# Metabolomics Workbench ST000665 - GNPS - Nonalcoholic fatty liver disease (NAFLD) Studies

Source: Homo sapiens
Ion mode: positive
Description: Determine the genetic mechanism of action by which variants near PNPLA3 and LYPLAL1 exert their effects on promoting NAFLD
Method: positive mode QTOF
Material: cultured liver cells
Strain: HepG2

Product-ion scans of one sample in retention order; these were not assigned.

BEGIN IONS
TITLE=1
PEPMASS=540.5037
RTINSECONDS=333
59.0639 41
89.0625 8
133.0882 10
177.1106 4
195.0349 13
207.0999 6
225.1068 7
327.2003 95
327.2324 5
464.4285 13
523.4144 25
540.4989 13
540.5115 100
END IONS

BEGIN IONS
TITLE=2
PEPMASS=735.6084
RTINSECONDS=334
184.0721 34
185.0768 3
476.3015 3
549.4847 9
549.5162 3
550.4905 100
563.5027 8
576.5095 8
594.4789 2
623.5148 2
677.5571 81
727.4846 4
END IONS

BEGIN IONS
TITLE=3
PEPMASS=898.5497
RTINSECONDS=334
184.0728 12
704.5197 100
898.5487 22
END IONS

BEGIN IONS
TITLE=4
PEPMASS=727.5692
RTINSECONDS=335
146.9817 17
184.0728 24
521.4533 4
522.4594 31
543.4399 12
544.4404 67
667.4299 9
668.4308 100
704.5174 4
725.1906 7
END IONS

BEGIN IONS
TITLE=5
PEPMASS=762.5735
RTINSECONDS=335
184.0727 20
704.5198 100
762.5729 22
END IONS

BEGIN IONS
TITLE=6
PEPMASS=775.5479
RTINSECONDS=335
184.0724 31
185.0763 7
339.2873 100
340.2860 2
589.5199 7
590.5189 44
603.5303 3
603.5532 2
676.5217 2
704.5224 4
716.5029 4
717.5236 24
730.5219 3
757.5460 9
766.9755 2
END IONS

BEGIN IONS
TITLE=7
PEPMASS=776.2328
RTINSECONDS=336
147.0657 1
149.0435 1
184.0728 15
207.0320 2
221.0864 1
223.0625 7
225.0408 1
266.9995 6
281.0510 17
297.0814 5
299.0604 2
339.2898 7
340.2932 6
341.0154 16
355.0688 45
359.0294 3
371.1008 41
389.1132 3
415.0297 3
429.0886 23
445.1189 23
496.3365 1
503.1084 16
519.1416 5
590.5197 1
591.5189 2
593.4502 9
717.4475 8
718.5212 1
725.1600 2
730.5218 1
730.5461 2
741.1971 16
758.5599 2
774.0564 1
776.2296 100
END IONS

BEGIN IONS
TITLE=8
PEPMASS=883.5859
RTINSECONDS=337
184.0726 20
283.0194 3
623.5008 3
649.5139 2
689.5566 100
END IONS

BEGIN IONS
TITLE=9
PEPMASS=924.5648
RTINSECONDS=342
184.0733 11
730.5339 100
924.5633 20
END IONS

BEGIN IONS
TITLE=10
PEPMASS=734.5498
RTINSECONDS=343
184.0730 15
185.0765 5
186.0793 6
187.0805 1
188.0822 1
549.4858 16
554.5175 1
593.4622 1
593.4954 1
676.5254 1
716.5637 1
734.5487 100
END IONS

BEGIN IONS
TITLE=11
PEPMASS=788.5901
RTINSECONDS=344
184.0734 18
603.5226 3
730.5341 100
788.5879 17
END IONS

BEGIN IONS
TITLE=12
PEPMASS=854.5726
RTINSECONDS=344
184.0730 12
577.5165 100
837.5459 13
854.5656 75
END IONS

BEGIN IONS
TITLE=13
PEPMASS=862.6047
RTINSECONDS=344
184.0731 12
602.5184 2
804.5502 100
862.6036 19
END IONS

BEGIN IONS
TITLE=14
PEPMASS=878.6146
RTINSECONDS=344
184.0730 12
264.2693 3
313.2721 2
341.3044 3
518.4882 7
536.5004 19
554.5094 3
601.5182 100
860.6055 27
861.5411 16
END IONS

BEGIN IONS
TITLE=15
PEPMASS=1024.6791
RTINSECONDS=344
264.2697 14
282.2811 2
502.4979 9
520.5055 71
538.5220 15
682.5569 6
700.5791 4
844.6058 17
844.6518 2
862.6235 8
1006.6635 86
1024.6696 100
END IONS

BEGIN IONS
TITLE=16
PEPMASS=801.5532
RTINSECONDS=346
184.0740 32
185.0765 4
219.1749 100
339.2889 10
365.3046 8
547.4758 2
602.5184 6
616.5353 18
714.4416 4
728.4572 2
730.5348 10
731.5381 7
743.5382 20
780.5471 3
781.5508 3
783.5698 36
784.5233 13
END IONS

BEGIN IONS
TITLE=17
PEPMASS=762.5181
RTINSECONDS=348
577.5158 100
621.4847 62
704.5206 6
762.5128 40
END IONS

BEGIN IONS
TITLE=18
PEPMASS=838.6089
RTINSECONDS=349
184.0729 13
651.5310 5
652.5322 7
653.5388 40
780.5497 100
END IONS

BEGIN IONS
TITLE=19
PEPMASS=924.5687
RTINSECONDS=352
184.0729 11
730.5333 100
924.5616 21
END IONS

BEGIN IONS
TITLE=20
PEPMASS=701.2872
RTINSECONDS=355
97.1193 2
124.9984 3
184.0735 100
286.2738 5
521.4921 7
539.5090 9
560.4426 4
560.4725 23
575.4856 5
575.5279 4
END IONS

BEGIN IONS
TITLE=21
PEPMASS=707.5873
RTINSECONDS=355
125.0009 1
184.0730 24
185.0757 13
186.0774 13
187.0804 4
188.0845 1
564.5098 1
689.5734 1
705.3124 1
707.5796 100
END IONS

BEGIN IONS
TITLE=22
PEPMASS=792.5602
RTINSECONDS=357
184.0724 12
603.5308 100
775.5434 8
792.5511 68
END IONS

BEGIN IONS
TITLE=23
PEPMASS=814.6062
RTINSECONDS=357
184.0729 15
627.5300 3
628.5356 5
629.5381 26
756.5484 100
END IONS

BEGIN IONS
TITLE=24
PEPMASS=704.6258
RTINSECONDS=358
86.0982 4
125.0004 10
184.0734 100
184.8511 4
184.9632 9
185.0757 42
686.5656 17
702.3193 9
END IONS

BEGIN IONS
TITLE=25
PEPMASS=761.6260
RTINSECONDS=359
184.0733 31
703.5725 100
END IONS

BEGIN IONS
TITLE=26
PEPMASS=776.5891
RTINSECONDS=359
184.0733 27
577.5177 4
591.5322 29
635.5024 3
718.5369 100
END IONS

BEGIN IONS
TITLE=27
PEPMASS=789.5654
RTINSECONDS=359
184.0736 9
603.5328 12
604.5368 100
647.5014 3
648.5051 35
730.5357 3
731.5405 34
END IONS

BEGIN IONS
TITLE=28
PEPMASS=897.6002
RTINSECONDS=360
184.0735 19
703.5729 100
897.5971 22
END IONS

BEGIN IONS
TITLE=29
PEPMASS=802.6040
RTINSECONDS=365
184.0733 19
617.5430 4
619.4681 4
743.4603 5
744.5508 100
END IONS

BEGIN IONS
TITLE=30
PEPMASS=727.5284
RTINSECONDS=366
184.0753 4
299.2594 3
311.2594 3
312.2601 2
544.5018 9
585.4823 6
586.4885 100
668.4950 20
706.5362 3
707.5490 2
END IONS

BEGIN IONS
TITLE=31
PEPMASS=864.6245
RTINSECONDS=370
184.0731 11
522.5223 9
540.5331 21
628.5355 2
806.5641 100
864.6252 30
END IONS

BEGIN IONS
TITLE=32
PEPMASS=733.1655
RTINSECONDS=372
86.0984 5
125.0008 11
166.0631 2
184.0735 100
184.8513 3
184.9635 5
185.0758 19
496.3387 3
730.2000 3
731.2053 6
END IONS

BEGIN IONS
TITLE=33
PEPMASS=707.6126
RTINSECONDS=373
124.9994 3
184.0737 100
185.0768 31
186.0779 10
578.5192 7
END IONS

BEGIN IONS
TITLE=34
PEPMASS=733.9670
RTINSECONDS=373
86.0977 4
125.0004 9
184.0734 100
185.0761 32
731.2065 4
END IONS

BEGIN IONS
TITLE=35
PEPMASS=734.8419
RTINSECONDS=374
86.0981 3
125.0002 8
184.0732 100
185.0761 58
186.0779 35
498.3443 2
605.5374 2
732.2045 12
END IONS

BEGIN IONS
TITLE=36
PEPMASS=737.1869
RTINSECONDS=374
86.0969 5
87.1000 4
124.9992 2
126.0008 4
184.0729 100
185.0747 60
185.9964 2
186.0772 56
187.0807 17
188.0844 3
556.5128 3
606.5280 3
719.5411 3
720.5622 9
732.5517 3
733.5506 14
735.5551 22
END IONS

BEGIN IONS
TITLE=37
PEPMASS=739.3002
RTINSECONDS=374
184.0709 7
187.0855 6
479.3388 2
556.5101 39
597.4873 10
598.4902 100
680.5002 47
680.5359 3
721.5660 11
732.5353 8
733.5671 33
END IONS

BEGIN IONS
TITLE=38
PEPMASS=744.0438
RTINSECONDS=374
125.0008 2
146.9817 4
184.0730 100
185.0744 3
476.3162 3
549.4846 7
550.4895 2
571.4641 13
572.4696 9
695.4608 16
696.4622 14
732.5477 86
733.5527 73
734.5469 4
735.5695 3
744.0416 12
END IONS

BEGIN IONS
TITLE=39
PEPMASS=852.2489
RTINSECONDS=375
184.0744 8
223.0739 3
281.0545 6
282.0542 7
283.0493 4
297.0787 4
298.0811 3
341.0167 6
342.0192 6
343.0157 4
355.0717 22
356.0681 13
357.0691 24
359.0487 3
371.1023 19
372.0974 11
373.0995 19
429.0886 11
430.0868 6
431.0864 6
445.1252 13
446.1102 5
446.1251 5
447.1350 15
504.1202 6
521.1503 4
579.1301 8
653.5513 10
667.5426 3
667.5612 6
755.5188 3
770.5050 3
794.5677 8
817.1800 9
817.2129 11
852.2403 100
END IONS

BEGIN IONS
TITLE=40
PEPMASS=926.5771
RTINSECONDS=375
184.0730 12
732.5516 100
926.5794 21
END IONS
